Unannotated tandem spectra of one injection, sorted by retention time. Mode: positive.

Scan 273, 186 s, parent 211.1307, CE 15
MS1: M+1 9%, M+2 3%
ions <- data.frame(Mz = c(106.9544, 109.1009, 119.0167, 123.0410, 128.9454, 134.8940, 135.9726, 139.0088, 141.0239, 145.0664, 148.0761, 151.0378, 153.0638, 155.0850, 156.0807, 165.0716, 168.8955, 180.8884, 185.1100),
  intensity = c(38, 71, 66, 66, 88, 51, 76, 41, 48, 93, 66, 83, 78, 59, 83, 93, 100, 71, 51))

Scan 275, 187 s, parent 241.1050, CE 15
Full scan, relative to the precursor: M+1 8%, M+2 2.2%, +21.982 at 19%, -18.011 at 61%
ions <- data.frame(Mz = c(102.9779, 119.0862, 130.0545, 131.9903, 134.9749, 134.9873, 138.8881, 139.0764, 139.9687, 142.0694, 144.0509, 145.1030, 149.0970, 153.0423, 158.9765, 166.0666, 167.9198, 181.0883, 208.1181, 219.0682, 229.0238, 233.1612),
  intensity = c(64, 72, 48, 50, 84, 74, 64, 54, 60, 58, 46, 82, 50, 74, 52, 54, 66, 46, 60, 48, 100, 52))

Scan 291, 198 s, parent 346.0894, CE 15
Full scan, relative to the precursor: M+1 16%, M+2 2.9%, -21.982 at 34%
ions <- data.frame(Mz = c(105.0368, 120.0581, 121.1020, 123.1171, 139.1103, 139.9902, 148.9682, 166.9329, 167.0768, 167.1052, 173.9991, 179.0735, 181.0120, 194.0381, 194.0615, 210.0167, 220.1678, 223.9441, 223.9898, 226.0997, 266.2495, 329.7166),
  intensity = c(54, 46, 39, 71, 82, 51, 40, 47, 50, 47, 49, 49, 51, 61, 44, 54, 42, 100, 68, 47, 44, 54))

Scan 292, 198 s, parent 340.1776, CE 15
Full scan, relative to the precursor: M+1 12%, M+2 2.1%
ions <- data.frame(Mz = c(133.0525, 134.9907, 137.0965, 146.0621, 147.0433, 149.0828, 156.9723, 164.0721, 165.0772, 167.1079, 179.0850, 191.2007, 197.8497, 197.9987, 218.9937, 226.9285, 226.9418, 265.8466, 285.1198, 298.8969, 308.9106, 310.2105),
  intensity = c(58, 59, 45, 100, 61, 45, 41, 88, 41, 41, 45, 56, 41, 66, 64, 61, 44, 56, 41, 56, 47, 45))

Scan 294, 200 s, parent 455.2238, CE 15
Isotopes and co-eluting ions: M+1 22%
ions <- data.frame(Mz = c(113.9778, 146.0035, 154.0065, 171.9132, 179.0552, 211.9483, 240.1596, 245.0517, 246.0700, 253.0775, 261.1090, 267.9694, 276.0615, 278.1757, 279.1918, 283.0306, 296.9748, 337.1100, 345.1552, 412.3013, 413.7729, 455.2239),
  intensity = c(55, 52, 52, 76, 64, 62, 100, 52, 60, 52, 57, 57, 57, 74, 72, 67, 91, 67, 60, 79, 91, 57))

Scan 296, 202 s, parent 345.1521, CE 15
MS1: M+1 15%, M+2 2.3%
ions <- data.frame(Mz = c(100.0138, 130.0778, 135.0898, 139.1134, 147.0130, 172.0423, 183.1005, 200.1002, 204.8366, 204.9115, 209.8746, 216.9062, 236.0757, 243.0830, 244.0892, 254.9342, 260.0190, 267.1256, 273.1390, 275.2720, 307.2693, 345.1527),
  intensity = c(3, 3, 3, 8, 3, 3, 3, 3, 3, 6, 6, 3, 3, 7, 3, 4, 5, 3, 3, 3, 3, 100))

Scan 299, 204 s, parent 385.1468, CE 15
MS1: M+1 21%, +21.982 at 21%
ions <- data.frame(Mz = c(123.0823, 146.0960, 153.0002, 161.0622, 167.0001, 172.0860, 190.0040, 202.0858, 207.1067, 208.0994, 211.1315, 215.0593, 218.1291, 219.8450, 222.1036, 222.1179, 224.1976, 237.0273, 240.9804, 245.1159, 284.7993, 382.7624),
  intensity = c(47, 46, 60, 54, 51, 50, 57, 76, 53, 56, 100, 47, 46, 54, 70, 53, 54, 43, 59, 51, 50, 74))

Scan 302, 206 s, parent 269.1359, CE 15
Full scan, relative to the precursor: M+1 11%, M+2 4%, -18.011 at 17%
ions <- data.frame(Mz = c(114.0082, 124.9882, 126.9644, 128.0684, 135.0257, 140.8407, 154.1573, 161.0973, 163.8021, 168.1579, 178.8747, 185.1906, 187.0034, 187.0093, 191.7782, 192.0217, 200.8894, 201.1525, 208.9292, 216.9240, 227.9402, 236.1440),
  intensity = c(58, 56, 100, 69, 65, 71, 69, 67, 83, 69, 55, 64, 77, 53, 60, 60, 56, 56, 78, 54, 58, 98))

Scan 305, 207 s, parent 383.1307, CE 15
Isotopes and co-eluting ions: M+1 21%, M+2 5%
ions <- data.frame(Mz = c(106.0409, 113.9418, 120.0816, 124.0078, 131.0535, 133.0992, 141.0717, 149.0457, 161.1084, 175.9230, 178.0053, 193.9680, 197.9493, 204.9896, 207.0990, 209.1146, 238.0297, 265.0439, 267.9662, 305.1363, 318.6544, 342.0334),
  intensity = c(42, 52, 70, 55, 49, 61, 61, 45, 55, 49, 100, 81, 51, 45, 54, 67, 43, 45, 42, 76, 42, 57))

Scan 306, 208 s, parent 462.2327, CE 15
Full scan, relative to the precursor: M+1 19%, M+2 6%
ions <- data.frame(Mz = c(123.0803, 144.1031, 183.1530, 202.0099, 223.0078, 227.1272, 263.9380, 265.0419, 268.9924, 286.0086, 286.1914, 286.2023, 287.1235, 287.2038, 288.1194, 291.1541, 385.1450, 417.1565, 427.1860, 444.2192, 444.2298, 462.2330),
  intensity = c(12, 17, 13, 11, 13, 11, 11, 11, 16, 17, 14, 22, 11, 13, 14, 24, 16, 13, 12, 11, 27, 100))

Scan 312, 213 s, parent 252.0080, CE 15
ions <- data.frame(Mz = c(110.0658, 117.0733, 119.9654, 128.0639, 131.9165, 132.9070, 132.9815, 134.9094, 147.9138, 149.1321, 149.9080, 150.9165, 151.9221, 156.9850, 164.0670, 166.9328, 175.0457, 176.8983, 204.0644, 205.1241, 220.1672, 249.0072),
  intensity = c(42, 45, 49, 89, 70, 47, 64, 55, 42, 79, 100, 82, 75, 53, 87, 57, 98, 53, 45, 47, 60, 74))

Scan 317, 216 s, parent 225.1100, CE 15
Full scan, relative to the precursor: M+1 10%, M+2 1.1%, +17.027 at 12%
ions <- data.frame(Mz = c(105.0708, 109.9846, 115.0540, 116.1286, 119.0213, 132.9039, 134.0572, 134.0950, 146.1068, 148.9204, 159.0093, 160.9558, 167.9161, 169.0773, 170.0607, 171.0661, 173.1090, 184.1141, 187.9897, 202.0182, 222.0036, 223.0524),
  intensity = c(18, 22, 90, 18, 26, 27, 22, 30, 31, 18, 40, 19, 47, 37, 100, 31, 18, 36, 19, 16, 17, 19))

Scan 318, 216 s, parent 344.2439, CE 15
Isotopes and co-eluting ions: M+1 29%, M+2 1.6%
ions <- data.frame(Mz = c(105.0686, 115.0582, 115.9667, 126.0066, 145.0681, 159.0790, 170.0595, 173.2241, 186.0212, 186.9949, 192.0233, 195.1159, 202.0195, 210.0260, 222.0135, 256.8242, 263.1005, 265.0283, 265.9742, 265.9791, 335.9570, 344.2421),
  intensity = c(47, 30, 33, 31, 39, 39, 100, 31, 34, 97, 43, 44, 99, 43, 33, 51, 52, 40, 36, 51, 32, 47))

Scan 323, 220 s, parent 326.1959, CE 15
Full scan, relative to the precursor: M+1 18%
ions <- data.frame(Mz = c(107.0737, 107.0854, 112.0111, 129.0669, 149.0989, 187.0391, 197.2385, 202.0836, 209.8729, 210.0236, 210.8729, 211.8709, 212.0365, 213.0417, 227.8855, 228.1036, 229.8779, 241.0619, 249.0480, 263.9048, 274.1019, 285.0531),
  intensity = c(6, 6, 10, 6, 6, 8, 6, 6, 100, 6, 14, 14, 9, 8, 46, 10, 8, 13, 6, 6, 7, 24))

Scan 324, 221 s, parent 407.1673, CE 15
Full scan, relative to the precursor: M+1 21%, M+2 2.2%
ions <- data.frame(Mz = c(101.0463, 147.0105, 156.0912, 157.0953, 161.0972, 169.1057, 187.0451, 200.0121, 206.9753, 229.0866, 231.1356, 232.1006, 234.1154, 235.1327, 248.0130, 278.1024, 289.0212, 289.9024, 323.9747, 343.1036, 347.0857, 377.6689),
  intensity = c(37, 36, 36, 70, 38, 64, 47, 53, 45, 41, 100, 45, 47, 61, 37, 64, 51, 39, 53, 46, 36, 37))

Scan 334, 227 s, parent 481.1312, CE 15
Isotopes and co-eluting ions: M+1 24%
ions <- data.frame(Mz = c(131.0513, 149.0959, 164.9896, 177.0029, 191.9880, 194.0964, 207.0460, 304.0367, 305.0405, 305.0515, 305.0969, 305.1037, 306.0531, 306.1024, 307.0508, 307.1158, 308.1214, 308.1929, 329.3375, 364.0598, 428.8901, 465.1421),
  intensity = c(14, 11, 9, 9, 12, 8, 11, 49, 13, 8, 100, 61, 11, 49, 19, 11, 9, 13, 9, 12, 10, 15))

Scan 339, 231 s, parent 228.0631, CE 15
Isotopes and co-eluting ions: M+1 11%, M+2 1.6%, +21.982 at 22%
ions <- data.frame(Mz = c(103.0554, 115.0537, 121.0107, 125.0237, 127.0532, 129.0669, 134.9860, 143.0875, 145.9290, 146.0621, 149.0040, 149.0390, 149.9069, 149.9969, 159.9948, 161.0472, 167.9141, 173.0217, 187.0055, 188.0124, 190.0279, 217.1756),
  intensity = c(41, 46, 50, 50, 42, 46, 58, 60, 52, 42, 100, 79, 96, 48, 50, 83, 50, 42, 90, 56, 43, 42))

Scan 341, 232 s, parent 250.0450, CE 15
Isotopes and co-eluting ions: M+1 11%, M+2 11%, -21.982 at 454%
ions <- data.frame(Mz = c(116.9086, 121.9813, 122.9813, 127.0051, 132.9044, 133.0502, 133.9115, 142.0795, 149.9073, 150.0234, 150.1134, 150.9138, 151.9063, 151.9235, 155.0862, 165.1405, 166.0581, 167.9169, 168.9247, 185.9236, 189.2273, 190.9332),
  intensity = c(9, 6, 7, 6, 82, 6, 19, 9, 100, 6, 9, 22, 15, 11, 10, 9, 6, 26, 9, 6, 6, 18))

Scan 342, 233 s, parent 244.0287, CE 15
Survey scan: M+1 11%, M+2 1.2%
ions <- data.frame(Mz = c(103.0564, 120.0890, 129.0743, 131.0908, 132.9545, 144.0879, 147.9111, 153.9168, 160.9903, 165.0689, 171.0645, 175.0067, 175.0376, 178.1614, 183.1563, 190.8542, 198.0655, 199.1484, 206.9448, 216.1261, 222.8283, 234.2057),
  intensity = c(70, 55, 49, 92, 40, 68, 35, 51, 100, 40, 87, 51, 45, 60, 40, 38, 94, 40, 51, 47, 51, 55))

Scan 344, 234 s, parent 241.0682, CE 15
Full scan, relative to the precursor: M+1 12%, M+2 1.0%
ions <- data.frame(Mz = c(103.0569, 112.9886, 113.8716, 116.9327, 120.1059, 122.9488, 133.9895, 142.9306, 145.0751, 157.9632, 168.9579, 172.0141, 172.0867, 181.9687, 182.0706, 198.0679, 199.0703, 201.8619, 211.0271, 218.8728, 221.0299, 235.8921),
  intensity = c(49, 47, 49, 42, 32, 36, 30, 43, 100, 50, 59, 54, 60, 34, 42, 75, 47, 33, 39, 50, 41, 39))

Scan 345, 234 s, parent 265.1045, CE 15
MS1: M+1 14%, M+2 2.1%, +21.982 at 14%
ions <- data.frame(Mz = c(105.0015, 109.9983, 119.0810, 121.0322, 121.9693, 125.0613, 131.0457, 132.9041, 140.8993, 146.1022, 151.9232, 152.9138, 152.9826, 157.9154, 159.1196, 179.0172, 180.0780, 184.8846, 185.8838, 192.9035, 208.9311, 222.1307),
  intensity = c(40, 56, 67, 54, 62, 42, 48, 100, 38, 56, 48, 69, 52, 65, 54, 48, 56, 44, 46, 65, 60, 44))

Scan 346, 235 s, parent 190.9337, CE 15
ions <- data.frame(Mz = c(105.0687, 107.0490, 112.0670, 116.9314, 122.0711, 123.0822, 135.0439, 144.0454, 150.0491, 157.8985, 160.0834, 174.1389, 177.0284),
  intensity = c(100, 92, 65, 92, 58, 64, 68, 81, 69, 88, 69, 92, 73))

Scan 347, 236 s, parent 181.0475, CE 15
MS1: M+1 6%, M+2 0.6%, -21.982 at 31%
ions <- data.frame(Mz = c(102.9556, 105.0579, 106.9457, 117.0678, 121.0394, 144.0138, 154.0633),
  intensity = c(78, 54, 81, 49, 100, 51, 65))

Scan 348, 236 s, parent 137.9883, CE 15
ions <- data.frame(Mz = c(121.0297),
  intensity = c(100))

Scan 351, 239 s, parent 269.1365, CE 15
ions <- data.frame(Mz = c(116.9611, 124.9905, 132.9045, 133.0652, 133.1784, 135.0101, 142.0314, 145.0307, 148.9885, 156.0791, 157.1036, 166.8830, 168.9267, 172.8579, 192.8707, 198.1311, 203.0099, 211.0828, 212.8710, 221.0050, 230.8829, 256.1346),
  intensity = c(50, 46, 62, 62, 44, 69, 46, 50, 56, 58, 63, 56, 46, 50, 52, 63, 90, 48, 100, 50, 46, 62))

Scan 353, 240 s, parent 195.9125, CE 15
ions <- data.frame(Mz = c(108.0444, 113.9645, 113.9740, 114.9663, 115.9650, 117.9367, 118.9220, 122.0981, 128.0635, 153.9134, 166.0738, 182.0656, 182.0987),
  intensity = c(27, 100, 30, 34, 34, 29, 32, 27, 39, 70, 34, 34, 50))

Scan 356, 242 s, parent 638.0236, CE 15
ions <- data.frame(Mz = c(115.0875, 117.0666, 145.0623, 158.0934, 159.1129, 175.1202, 185.1320, 187.0699, 214.0846, 285.1532, 313.1505, 343.1094, 471.2697, 486.3003, 519.5781, 543.3188, 600.3098, 613.3694, 613.8757, 632.3608, 633.0147, 638.0327),
  intensity = c(45, 31, 55, 29, 32, 29, 24, 21, 71, 43, 48, 25, 22, 36, 21, 100, 28, 36, 32, 24, 38, 29))

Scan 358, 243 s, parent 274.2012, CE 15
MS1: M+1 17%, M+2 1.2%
ions <- data.frame(Mz = c(103.0549, 103.0753, 116.9723, 131.0472, 132.9040, 133.9106, 139.9567, 143.0843, 146.0473, 147.0494, 149.9037, 151.9249, 161.0975, 162.9835, 167.9178, 177.9012, 178.0891, 178.8696, 179.0393, 183.0260, 189.1138, 195.9116),
  intensity = c(80, 19, 41, 43, 100, 34, 18, 19, 17, 17, 36, 61, 19, 17, 32, 27, 17, 27, 17, 21, 20, 92))

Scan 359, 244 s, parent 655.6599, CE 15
ions <- data.frame(Mz = c(180.1042, 285.0593, 292.0159, 292.9012, 309.0805, 313.2032, 319.9955, 373.0435, 406.4294, 438.9677, 483.2709, 521.6097, 525.1411, 536.8313, 546.9507, 577.9388, 608.3167, 615.6246, 628.9760, 633.7211, 635.9893, 645.9976),
  intensity = c(65, 55, 65, 63, 52, 84, 50, 50, 60, 65, 58, 52, 84, 55, 100, 58, 63, 65, 66, 52, 68, 77))

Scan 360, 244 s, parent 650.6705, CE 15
ions <- data.frame(Mz = c(154.0332, 156.0407, 289.2219, 388.7043, 394.2999, 415.0353, 425.2363, 455.3989, 468.5399, 470.5690, 475.9043, 477.1066, 478.9453, 513.9818, 534.2393, 535.1089, 541.7472, 552.7726, 592.5035, 616.9835, 622.6013, 632.3317),
  intensity = c(47, 42, 42, 69, 49, 47, 44, 49, 90, 53, 61, 51, 51, 44, 41, 69, 49, 69, 78, 47, 100, 71))

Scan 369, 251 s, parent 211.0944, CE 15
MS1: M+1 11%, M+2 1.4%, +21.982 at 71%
ions <- data.frame(Mz = c(105.0699, 130.9433, 132.9029, 134.9434, 136.8910, 149.0130, 165.0009, 166.9851, 173.9683, 175.9220, 185.0426, 185.0988),
  intensity = c(87, 100, 57, 57, 53, 67, 77, 47, 63, 80, 53, 50))

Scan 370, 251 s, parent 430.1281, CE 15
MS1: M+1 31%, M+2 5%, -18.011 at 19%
ions <- data.frame(Mz = c(126.9731, 153.0016, 155.9846, 156.9767, 188.8663, 191.0386, 197.1217, 203.1024, 222.0344, 234.9558, 246.9935, 254.1149, 255.0975, 257.1096, 270.9435, 286.7911, 312.8895, 319.1681, 330.7970, 336.1078, 361.2906, 391.2493),
  intensity = c(58, 52, 77, 53, 52, 52, 79, 79, 74, 100, 94, 65, 71, 61, 53, 89, 73, 87, 61, 66, 66, 68))

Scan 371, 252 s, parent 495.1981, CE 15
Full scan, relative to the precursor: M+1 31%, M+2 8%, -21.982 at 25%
ions <- data.frame(Mz = c(124.0481, 125.9785, 150.0907, 153.0262, 166.0882, 172.0359, 198.0802, 232.9181, 264.0821, 265.1195, 265.1300, 273.1112, 291.1394, 319.1738, 321.1289, 321.1695, 367.1793, 369.2397, 372.8829, 399.1831, 448.8419, 495.1945),
  intensity = c(41, 35, 37, 48, 37, 50, 45, 44, 35, 61, 41, 45, 37, 44, 41, 87, 39, 43, 82, 59, 41, 100))

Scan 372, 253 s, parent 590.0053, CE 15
ions <- data.frame(Mz = c(114.0914, 114.0965, 116.0709, 159.1122, 181.0302, 227.1490, 263.1526, 268.1626, 278.1149, 304.0376, 349.7043, 380.1146, 393.7077, 426.2046, 432.2371, 482.9594, 486.3058, 503.1337, 543.3203, 544.3191, 544.3337, 569.8519),
  intensity = c(73, 22, 27, 100, 22, 20, 21, 27, 20, 24, 39, 25, 30, 22, 22, 25, 48, 24, 28, 21, 24, 26))

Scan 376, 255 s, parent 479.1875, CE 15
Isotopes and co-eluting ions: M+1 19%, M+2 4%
ions <- data.frame(Mz = c(119.0840, 124.9905, 171.1153, 188.1041, 189.0760, 192.9779, 202.1334, 215.0192, 221.0869, 266.9745, 269.1046, 285.1474, 286.1452, 302.0650, 302.1432, 303.1579, 305.1000, 307.1359, 334.0667, 371.1350, 432.4006, 479.1865),
  intensity = c(5, 11, 4, 7, 6, 5, 5, 7, 5, 5, 6, 41, 11, 7, 5, 100, 7, 5, 5, 6, 5, 20))

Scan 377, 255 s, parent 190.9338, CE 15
ions <- data.frame(Mz = c(120.0340, 128.0505, 135.0439, 136.0790, 136.0867, 138.0635, 138.0717, 142.8147, 145.0169, 149.0504, 150.0692, 151.8297, 152.0625, 178.0796),
  intensity = c(60, 31, 41, 73, 33, 88, 50, 48, 42, 40, 37, 31, 33, 100))

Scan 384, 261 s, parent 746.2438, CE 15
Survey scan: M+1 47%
ions <- data.frame(Mz = c(227.0622, 253.8900, 275.7559, 279.0674, 294.1416, 299.0894, 307.9703, 310.3330, 315.1304, 338.0739, 355.1763, 358.1729, 400.0800, 403.0856, 465.0965, 477.1590, 498.2149, 506.1244, 559.1091, 590.2338, 607.8676, 646.8867),
  intensity = c(50, 33, 37, 32, 43, 32, 51, 100, 32, 32, 30, 30, 44, 39, 50, 39, 31, 52, 70, 37, 31, 32))

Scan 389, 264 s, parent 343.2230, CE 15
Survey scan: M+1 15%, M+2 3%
ions <- data.frame(Mz = c(112.1138, 121.1021, 123.1147, 143.0852, 144.1019, 144.9812, 150.9126, 157.9889, 158.0687, 167.9879, 171.0696, 173.0277, 186.0131, 192.9910, 196.1949, 205.0679, 216.9079, 243.7811, 260.0651, 266.1374, 306.0244, 343.2209),
  intensity = c(20, 21, 27, 38, 24, 16, 17, 22, 18, 21, 20, 16, 25, 18, 24, 18, 17, 16, 16, 16, 19, 100))

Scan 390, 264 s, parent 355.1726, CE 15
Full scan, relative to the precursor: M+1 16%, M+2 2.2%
ions <- data.frame(Mz = c(123.0046, 126.9675, 127.9821, 140.9886, 144.1058, 163.0086, 171.8598, 172.9960, 179.0818, 187.1707, 191.1460, 194.8728, 203.0361, 219.0319, 243.9440, 248.1187, 255.0458, 266.1339, 276.9157, 291.1282, 302.1203, 339.1720),
  intensity = c(33, 39, 64, 49, 100, 38, 62, 29, 39, 29, 32, 29, 45, 29, 46, 30, 29, 29, 33, 61, 39, 35))

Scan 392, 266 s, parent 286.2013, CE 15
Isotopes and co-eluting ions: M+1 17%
ions <- data.frame(Mz = c(109.9899, 119.0526, 125.0345, 160.9992, 171.9148, 178.0291, 194.0416, 195.9575, 203.0075, 205.2253, 208.1625, 209.8748, 210.9434, 212.8695, 227.1293, 240.9499, 242.1258, 250.8280, 255.7688, 269.9106, 282.9931, 286.2029),
  intensity = c(21, 33, 29, 27, 21, 51, 31, 21, 21, 51, 30, 100, 23, 50, 60, 21, 21, 27, 21, 22, 21, 36))

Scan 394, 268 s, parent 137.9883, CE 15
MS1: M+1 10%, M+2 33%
ions <- data.frame(Mz = c(100.9596, 122.1166),
  intensity = c(97, 100))

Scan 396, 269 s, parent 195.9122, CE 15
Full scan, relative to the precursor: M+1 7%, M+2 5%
ions <- data.frame(Mz = c(104.9997, 107.0509, 113.9662, 117.9358, 128.0635, 129.0682, 136.9287, 138.9626, 152.0627, 153.0252, 153.0522, 160.9240, 165.0688, 176.8982, 181.0149),
  intensity = c(50, 53, 100, 74, 62, 84, 65, 55, 57, 36, 36, 33, 57, 55, 69))

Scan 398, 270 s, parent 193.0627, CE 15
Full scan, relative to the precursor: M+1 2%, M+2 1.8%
ions <- data.frame(Mz = c(102.9352, 106.0747, 106.9893, 107.0498, 107.9602, 113.9663, 119.0067, 123.0434, 124.1460, 124.9929, 128.0423, 131.8855, 134.9450, 135.8503, 138.8973, 146.9303, 148.1111, 152.9126, 154.9698, 164.0623, 177.0670, 178.0849),
  intensity = c(47, 58, 61, 89, 55, 61, 100, 53, 69, 72, 92, 50, 46, 89, 50, 72, 78, 46, 58, 69, 58, 100))

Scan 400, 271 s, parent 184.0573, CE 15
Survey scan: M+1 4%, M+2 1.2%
ions <- data.frame(Mz = c(100.9571, 102.0467, 115.0549, 124.1258, 128.0657, 130.0769, 141.0679, 142.0777, 144.0834, 149.9060, 156.0896, 168.0926),
  intensity = c(24, 24, 48, 60, 100, 24, 100, 65, 22, 29, 22, 24))

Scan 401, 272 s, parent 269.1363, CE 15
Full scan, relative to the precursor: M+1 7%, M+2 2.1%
ions <- data.frame(Mz = c(104.0808, 113.9776, 119.0900, 128.0634, 131.0835, 133.0653, 135.0971, 145.1024, 153.8687, 154.0760, 164.1134, 166.9332, 173.0959, 174.9707, 177.0228, 186.1018, 187.9879, 190.8726, 194.0257, 198.0527, 210.0046, 224.0535),
  intensity = c(72, 46, 68, 52, 54, 56, 46, 64, 48, 46, 38, 58, 40, 100, 34, 52, 54, 44, 46, 84, 64, 64))

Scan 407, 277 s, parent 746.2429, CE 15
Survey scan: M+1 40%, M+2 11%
ions <- data.frame(Mz = c(234.0304, 242.8800, 254.1139, 261.0253, 280.1284, 308.0664, 322.1640, 326.1546, 347.9830, 366.1026, 385.2071, 403.1351, 443.7310, 450.8178, 454.1920, 455.1931, 473.1376, 536.2001, 539.4995, 553.2020, 594.9467, 672.5809),
  intensity = c(38, 68, 55, 60, 100, 51, 38, 58, 43, 36, 51, 72, 47, 38, 49, 45, 45, 40, 55, 40, 38, 38))

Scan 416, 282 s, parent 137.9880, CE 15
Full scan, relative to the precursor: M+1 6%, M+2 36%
ions <- data.frame(Mz = c(100.3455, 103.3830, 103.8112, 108.7930, 112.4522, 112.5807, 114.6649, 116.4999, 124.6873, 124.9172, 125.5727, 126.3434, 128.4123, 130.1544, 131.6231, 136.2021),
  intensity = c(66, 57, 74, 51, 74, 49, 79, 43, 43, 100, 94, 80, 80, 74, 49, 69))

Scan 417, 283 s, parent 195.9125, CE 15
ions <- data.frame(Mz = c(108.0528, 121.0762, 124.0198, 128.0638, 150.9156, 158.9299, 178.0777),
  intensity = c(92, 100, 88, 62, 62, 58, 83))

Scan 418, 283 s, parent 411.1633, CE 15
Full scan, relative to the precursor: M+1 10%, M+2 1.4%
ions <- data.frame(Mz = c(109.0653, 123.0572, 128.0637, 151.9974, 152.0556, 174.1074, 203.0729, 209.9824, 210.0933, 235.1314, 236.1146, 236.1297, 238.1120, 249.0192, 274.8695, 298.0300, 309.1298, 311.8336, 334.7151, 357.7993, 374.0935, 403.0978),
  intensity = c(44, 61, 51, 47, 58, 51, 42, 54, 89, 100, 58, 51, 42, 44, 82, 42, 51, 53, 54, 44, 86, 58))

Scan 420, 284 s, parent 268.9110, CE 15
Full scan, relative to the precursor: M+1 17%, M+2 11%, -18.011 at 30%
ions <- data.frame(Mz = c(105.0692, 122.0322, 130.9129, 133.0652, 133.0904, 141.0420, 150.0431, 150.9165, 158.8884, 166.9346, 167.9314, 171.9334, 180.9188, 184.1066, 187.8837, 188.9233, 192.8708, 192.9120, 197.0619, 210.8829, 214.0072, 219.0762),
  intensity = c(90, 77, 65, 55, 83, 75, 100, 73, 67, 90, 73, 92, 100, 60, 50, 50, 55, 52, 58, 73, 50, 55))

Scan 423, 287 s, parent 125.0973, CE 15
ions <- data.frame(Mz = c(108.5012),
  intensity = c(100))

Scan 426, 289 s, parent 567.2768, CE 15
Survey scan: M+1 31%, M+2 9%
ions <- data.frame(Mz = c(120.9573, 142.1223, 219.0148, 220.9349, 239.8995, 255.0637, 268.0673, 311.1041, 316.3571, 334.1291, 345.0865, 351.1192, 391.2440, 398.1837, 409.3211, 418.4051, 462.8923, 487.2222, 507.8093, 522.5118, 543.6420, 551.1866),
  intensity = c(12, 21, 17, 26, 11, 19, 21, 25, 13, 27, 16, 14, 100, 22, 17, 41, 12, 19, 21, 14, 18, 21))

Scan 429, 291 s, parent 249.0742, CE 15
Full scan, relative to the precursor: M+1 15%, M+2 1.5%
ions <- data.frame(Mz = c(109.1011, 130.9093, 132.9050, 133.9146, 142.0797, 149.9075, 150.9081, 150.9153, 151.9264, 159.1187, 161.0618, 167.9166, 168.9281, 169.9100, 179.0715, 185.9280, 188.0898, 190.9326, 191.9341, 203.1066, 204.1085, 208.9435),
  intensity = c(7, 7, 77, 13, 4, 100, 12, 23, 7, 6, 16, 34, 12, 5, 7, 10, 5, 13, 8, 4, 8, 10))

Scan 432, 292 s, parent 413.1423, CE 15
ions <- data.frame(Mz = c(122.9877, 124.0760, 153.0559, 155.0876, 164.0008, 166.0070, 175.0722, 176.0757, 189.0401, 212.0533, 224.9380, 246.9192, 249.8363, 262.1168, 264.8016, 267.1008, 278.9671, 287.8338, 308.9327, 369.9179, 388.6537, 399.1201),
  intensity = c(98, 44, 55, 71, 51, 53, 58, 56, 53, 49, 76, 62, 53, 87, 49, 60, 100, 53, 64, 51, 64, 65))

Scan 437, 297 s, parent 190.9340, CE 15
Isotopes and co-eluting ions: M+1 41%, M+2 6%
ions <- data.frame(Mz = c(105.0709, 107.0521, 128.0622, 134.8952, 138.0679, 158.1099, 189.0684),
  intensity = c(67, 98, 31, 100, 32, 60, 58))

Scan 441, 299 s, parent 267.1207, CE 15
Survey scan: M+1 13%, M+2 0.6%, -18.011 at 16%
ions <- data.frame(Mz = c(107.0515, 122.9561, 126.0654, 132.9029, 142.0773, 145.9097, 149.0963, 151.0696, 153.0819, 153.9120, 156.8955, 167.8782, 167.9197, 181.1003, 185.8866, 187.1161, 187.8790, 190.8835, 208.0835, 245.0535, 260.7589, 267.1221),
  intensity = c(7, 9, 9, 23, 7, 9, 13, 9, 12, 10, 16, 9, 14, 12, 20, 14, 18, 10, 10, 11, 8, 100))

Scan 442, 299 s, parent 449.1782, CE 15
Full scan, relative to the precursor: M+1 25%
ions <- data.frame(Mz = c(119.0877, 123.0433, 145.0455, 147.0477, 161.0613, 211.0830, 215.0354, 218.0780, 222.0885, 274.1431, 275.1506, 277.1418, 287.1314, 293.2037, 343.3588, 351.6705, 363.0561, 369.0356, 387.0410, 413.1597, 414.0918, 449.1798),
  intensity = c(1, 1, 1, 1, 3, 1, 1, 2, 1, 10, 2, 1, 1, 1, 1, 1, 1, 1, 2, 1, 1, 100))

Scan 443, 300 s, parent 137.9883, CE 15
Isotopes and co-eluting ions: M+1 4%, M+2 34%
ions <- data.frame(Mz = c(121.0145),
  intensity = c(100))

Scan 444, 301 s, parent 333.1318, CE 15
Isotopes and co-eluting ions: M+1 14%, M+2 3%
ions <- data.frame(Mz = c(111.0430, 129.9029, 135.0842, 141.1460, 144.0603, 172.0056, 186.0089, 193.0521, 198.8638, 199.0630, 212.0118, 217.8438, 229.8724, 233.2736, 235.8242, 240.0720, 249.8307, 251.8374, 300.9420, 315.8210, 324.9802, 327.9673),
  intensity = c(49, 55, 47, 56, 68, 100, 43, 42, 43, 43, 70, 85, 45, 49, 45, 53, 43, 43, 45, 49, 57, 45))

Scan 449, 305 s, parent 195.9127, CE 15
ions <- data.frame(Mz = c(112.9948, 116.9225, 126.9134, 132.0863, 135.0897, 154.0616, 181.0618),
  intensity = c(78, 81, 78, 62, 100, 58, 74))

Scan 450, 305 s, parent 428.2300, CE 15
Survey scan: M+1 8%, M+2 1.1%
ions <- data.frame(Mz = c(103.0555, 117.0531, 143.0867, 172.8867, 180.1033, 198.0373, 202.0557, 215.7881, 221.0508, 223.1468, 236.0659, 249.9760, 250.0306, 291.2480, 297.8132, 298.0331, 324.1020, 331.9208, 332.9688, 337.9020, 352.9753, 426.1973),
  intensity = c(64, 56, 53, 66, 78, 58, 71, 53, 49, 69, 51, 60, 64, 80, 100, 60, 62, 89, 93, 62, 47, 67))

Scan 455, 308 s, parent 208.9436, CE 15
ions <- data.frame(Mz = c(104.9577, 108.0469, 110.9513, 113.9642, 120.9547, 126.9676, 132.9014, 142.9605, 149.0989, 149.9068, 150.9148, 151.1139, 151.8958, 151.9114, 156.9933, 165.0660, 166.0754, 168.9215, 170.9757, 187.9159, 208.9461),
  intensity = c(17, 16, 16, 20, 41, 16, 49, 16, 25, 71, 100, 15, 29, 40, 19, 16, 20, 20, 16, 15, 31))

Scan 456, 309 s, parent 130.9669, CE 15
ions <- data.frame(Mz = c(105.0708),
  intensity = c(100))

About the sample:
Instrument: Waters SYNAPT G2-S
